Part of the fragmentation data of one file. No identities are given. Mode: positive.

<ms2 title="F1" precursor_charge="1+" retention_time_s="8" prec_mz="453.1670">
<mz>453.167 279.907 221.119 197.955 188.085 184.170 147.092 112.085 106.915 88.046 62.090 61.893 58.939</mz>
<intensity>100 6 6 6 7 7 25 6 6 6 5 6 5</intensity>
</ms2>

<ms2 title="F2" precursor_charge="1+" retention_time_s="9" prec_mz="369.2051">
<mz>369.206 323.866 286.000 209.079 193.858 123.042</mz>
<intensity>100 9 8 17 8 9</intensity>
</ms2>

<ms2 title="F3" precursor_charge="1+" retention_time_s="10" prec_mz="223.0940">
<mz>223.095 165.089 163.073 160.085 135.117 125.022 121.101 116.072 104.868 84.960 84.081 70.935 56.966</mz>
<intensity>100 5 7 6 7 7 6 6 6 15 8 4 5</intensity>
</ms2>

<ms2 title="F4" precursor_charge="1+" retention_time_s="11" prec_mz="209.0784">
<mz>209.079 202.982 175.866 151.076 149.096 149.060 136.126 135.117 123.081 95.086 93.070 84.960 83.086 57.071</mz>
<intensity>100 4 4 4 9 5 4 6 7 6 4 7 5 8</intensity>
</ms2>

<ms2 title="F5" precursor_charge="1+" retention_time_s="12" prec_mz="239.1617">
<mz>239.162 202.109 196.983 191.770 181.085 138.148 123.081 123.042 84.961 60.972 56.966</mz>
<intensity>100 4 5 4 5 5 6 5 16 4 4</intensity>
</ms2>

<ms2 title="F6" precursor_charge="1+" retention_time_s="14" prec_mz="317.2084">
<mz>317.209 299.198 203.917 201.084 200.028 150.901 126.128 102.092 97.065 86.097 84.961 81.070</mz>
<intensity>100 12 5 4 4 4 14 5 5 6 4 6</intensity>
</ms2>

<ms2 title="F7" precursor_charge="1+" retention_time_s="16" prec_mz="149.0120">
<mz>121.102 121.029 120.981 111.044 107.086 105.963 105.070 105.034 102.971 93.070 93.034 84.960 65.039 56.966</mz>
<intensity>3 27 7 3 4 6 2 4 22 4 4 100 4 3</intensity>
</ms2>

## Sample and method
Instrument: Q Exactive
Preparation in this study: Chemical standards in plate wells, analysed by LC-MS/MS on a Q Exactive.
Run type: standard
Material: chemical standards (plate 2)
Method: Q Exactive, re-run after instrument repair
Project: MSMS-Chooser - GNPS00002 CORRECT
Keywords: GNPS, MSMS-Chooser, Chemical Standards
